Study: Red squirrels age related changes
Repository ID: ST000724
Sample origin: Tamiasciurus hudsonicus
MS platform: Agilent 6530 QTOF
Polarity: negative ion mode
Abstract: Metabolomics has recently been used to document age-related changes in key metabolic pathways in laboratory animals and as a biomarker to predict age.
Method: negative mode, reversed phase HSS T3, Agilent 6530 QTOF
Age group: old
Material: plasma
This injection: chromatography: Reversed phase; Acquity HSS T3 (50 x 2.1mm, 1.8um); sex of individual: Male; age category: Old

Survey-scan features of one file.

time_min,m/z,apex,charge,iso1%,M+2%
23.16,119.908,5.4e3,-,-,-
23.16,481.332,3.1e3,-,-,-
23.16,165.894,2.3e3,-,-,-
23.16,115.921,1.9e3,-,-,-
23.16,121.905,1.6e3,-,-,-
23.16,99.926,1.5e3,-,-,-
23.17,129.936,5.1e3,-,-,-
23.17,449.323,2.4e3,-,-,-
23.17,197.022,2.1e3,-,-,-
23.17,589.444,2.0e3,-,-,-
23.17,377.277,1.7e3,-,-,-
23.17,437.358,1.5e3,-,-,-
23.18,780.540,4.0e3,1,55,54
23.18,465.355,2.2e3,-,-,-
23.18,483.332,1.8e3,-,-,-
23.18,790.558,1.8e3,1,71,-
23.19,706.483,3.8e3,-,-,-
23.19,900.546,1.8e3,1,59,-
23.20,279.233,9.6e3,1,21,-
23.20,119.036,9.4e3,-,-,-
23.20,407.316,9.4e3,1,30,-
23.20,491.360,6.2e3,1,40,30
23.20,573.451,5.7e3,-,-,-
23.20,577.481,4.3e3,-,-,-
23.20,571.436,4.1e3,1,38,-
23.20,575.463,3.9e3,1,42,-
23.20,495.370,3.3e3,-,-,-
23.20,592.464,2.5e3,-,-,-
23.20,515.363,2.3e3,-,-,-
23.20,381.330,2.2e3,-,-,-
23.20,607.460,2.1e3,-,-,-
23.20,161.046,1.8e3,-,-,-
23.20,160.842,1.8e3,-,-,-
23.20,822.512,1.7e3,-,-,-
23.20,162.839,1.5e3,-,-,-
23.20,303.231,1.4e3,-,-,-
23.20,401.266,1.4e3,-,-,-
23.20,636.426,1.4e3,-,-,-
23.20,593.476,6.1e3,1,41,-
23.20,629.552,5.7e3,1,40,-
23.20,393.272,5.5e3,-,-,-
23.20,215.032,5.3e3,-,-,-
23.20,729.624,4.7e3,1,73,27
23.20,179.055,3.9e3,-,-,-
23.20,128.949,3.1e3,-,-,-
23.20,323.290,3.0e3,-,-,-
23.20,451.349,2.8e3,-,-,-
23.20,323.200,2.7e3,-,-,-
23.20,449.319,2.6e3,1,32,-
23.20,98.939,2.6e3,-,-,-
23.20,433.228,2.5e3,-,-,-
23.20,161.045,2.4e3,-,-,-
23.20,305.182,1.8e3,-,-,-
23.20,207.052,1.7e3,-,-,-
23.20,687.574,1.7e3,1,54,-
23.20,745.515,1.6e3,-,-,-
23.20,535.388,1.6e3,-,-,-
23.20,225.061,1.6e3,-,-,-
23.20,397.229,1.5e3,-,-,-
23.20,690.453,1.5e3,-,-,-
23.21,411.138,6.0e3,-,-,-
23.21,680.494,4.6e3,-,-,-
23.21,463.327,4.1e3,-,-,-
23.21,413.134,3.7e3,-,-,-
23.21,693.494,3.1e3,-,-,-
23.21,601.205,3.0e3,1,53,-
23.21,441.258,2.5e3,-,-,-
23.21,433.219,2.5e3,-,-,-
23.21,839.475,2.1e3,-,-,-
23.21,888.566,2.0e3,-,-,-
23.21,662.436,2.0e3,-,-,-
23.21,825.474,1.9e3,-,-,-
23.21,485.288,1.9e3,-,-,-
23.21,588.197,1.6e3,-,-,-
23.21,698.456,1.6e3,-,-,-
23.22,470.198,9.2e3,1,40,-
23.22,684.460,4.8e3,1,57,47
23.22,661.435,3.5e3,1,40,-
23.22,487.228,3.1e3,-,-,-
23.22,323.196,2.8e3,-,-,-
23.22,454.220,2.7e3,-,-,-
23.22,946.726,2.6e3,-,-,-
23.22,660.436,2.3e3,-,-,-
23.22,477.195,1.6e3,-,-,-
23.23,907.728,1.0e4,1,60,57
23.23,669.461,6.0e3,1,44,50
23.23,409.140,4.6e3,-,-,-
23.23,428.188,4.4e3,1,43,-
23.23,719.477,3.1e3,1,48,-
23.23,461.171,2.4e3,-,-,-
23.23,411.204,2.3e3,-,-,-
23.23,207.923,2.2e3,-,-,-
23.23,949.726,2.1e3,1,61,45
23.23,715.472,2.1e3,1,57,60
23.23,762.479,1.9e3,1,63,-
23.23,698.463,1.7e3,-,-,-
23.23,975.717,1.6e3,-,-,-
23.23,379.256,1.6e3,-,-,-
23.24,895.773,6.8e3,1,57,21
23.24,440.156,5.9e3,1,31,65
